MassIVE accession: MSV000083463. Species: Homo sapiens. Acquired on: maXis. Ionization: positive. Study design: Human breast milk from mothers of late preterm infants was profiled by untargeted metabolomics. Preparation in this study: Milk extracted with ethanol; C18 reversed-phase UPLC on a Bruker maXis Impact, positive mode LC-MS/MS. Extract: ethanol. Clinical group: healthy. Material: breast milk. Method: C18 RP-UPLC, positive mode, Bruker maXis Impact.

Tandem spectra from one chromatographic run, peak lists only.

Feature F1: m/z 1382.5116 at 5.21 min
Abundant [above 33% of base peak] | 211.143 / 226.117 / 244.166 / 268.166 / 367.232 / 410.239 / 473.239 / 480.319 / 566.331 / 578.301 / 584.308 / 682.370 / 736.368 / 1167.607 / 1284.702 / 1363.736 / 1364.740 / 1365.738
Less abundant [8-33%] | 183.149 / 282.183 / 453.246 / 460.219 / 465.211 / 584.808 / 682.867 / 683.372 / 961.486 / 1285.707

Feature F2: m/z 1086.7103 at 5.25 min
Abundant [above 33% of base peak] | 183.149 / 211.144 / 226.118 / 268.129 / 286.141 / 323.171 / 381.213 / 399.224 / 436.256 / 511.288 / 624.372
Less abundant [8-33%] | 185.091 / 327.165 / 339.203 / 354.177 / 371.230 / 453.247 / 470.248 / 572.328 / 598.305 / 625.375 / 697.370 / 784.951 / 862.478 / 946.531 / 1059.626 / 1060.590 / 1060.928

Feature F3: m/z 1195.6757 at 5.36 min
Abundant [above 33% of base peak] | 183.150 / 211.144 / 226.118 / 268.127 / 286.140 / 381.212 / 399.223 / 436.254 / 624.372 / 1143.658
Less abundant [8-33%] | 101.069 / 198.125 / 257.127 / 309.154 / 323.170 / 327.163 / 371.230 / 382.220 / 470.241 / 487.265 / 511.286 / 572.333 / 598.303 / 697.374 / 1059.619 / 1060.592 / 1060.924 / 1144.656

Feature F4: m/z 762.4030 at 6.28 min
Abundant [above 33% of base peak] | 516.309 / 517.311
Less abundant [8-33%] | 122.059 / 152.069 / 184.072 / 188.091 / 220.037 / 276.065 / 438.306 / 518.314 / 546.324
Low abundance [below 8%] | 140.068 / 439.307 / 498.305 / 522.260 / 547.322 / 564.345

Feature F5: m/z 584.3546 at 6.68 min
Abundant [above 33% of base peak] | 136.075 / 172.096 / 234.052 / 530.324
Less abundant [8-33%] | 154.086 / 216.046 / 290.078 / 531.329
Low abundance [below 8%] | 137.073 / 173.097 / 190.107 / 235.058 / 266.286 / 284.292 / 512.313 / 532.329

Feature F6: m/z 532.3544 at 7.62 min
Abundant [above 33% of base peak] | 375.172 / 431.236
Less abundant [8-33%] | 319.108 / 376.176 / 432.240 / 487.294
Low abundance [below 8%] | 320.113 / 488.297

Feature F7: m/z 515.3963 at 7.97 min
Abundant [above 33% of base peak] | 223.050 / 231.143 / 350.258 / 350.759
Less abundant [8-33%] | 112.028 / 130.998 / 149.012 / 240.148 / 295.196 / 313.203 / 331.213 / 351.262 / 387.245 / 388.249 / 405.251
Low abundance [below 8%] | 97.102 / 232.144 / 313.277 / 314.205 / 351.758

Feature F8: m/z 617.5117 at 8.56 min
Abundant [above 33% of base peak] | 540.006 / 617.512
Less abundant [8-33%] | 393.971 / 455.986 / 475.994 / 477.989 / 558.017
Low abundance [below 8%] | 289.943 / 290.926 / 291.942 / 329.960 / 331.955 / 349.965 / 351.955 / 353.960 / 411.981 / 413.979 / 415.972 / 416.951 / 457.985 / 494.005 / 495.998 / 541.010

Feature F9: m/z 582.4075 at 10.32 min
Abundant [above 33% of base peak] | 582.404 / 582.904

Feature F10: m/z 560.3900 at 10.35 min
Abundant [above 33% of base peak] | 560.388
Low abundance [below 8%] | 177.116

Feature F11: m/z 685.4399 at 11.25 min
Abundant [above 33% of base peak] | 685.438

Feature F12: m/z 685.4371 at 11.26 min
Abundant [above 33% of base peak] | 685.437
Low abundance [below 8%] | 497.272

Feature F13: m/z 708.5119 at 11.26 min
Abundant [above 33% of base peak] | 495.267 / 551.328 / 552.334 / 607.394 / 663.454 / 664.459
Less abundant [8-33%] | 439.201 / 496.268 / 553.339 / 608.396 / 609.399 / 665.458
Low abundance [below 8%] | 496.229 / 497.273
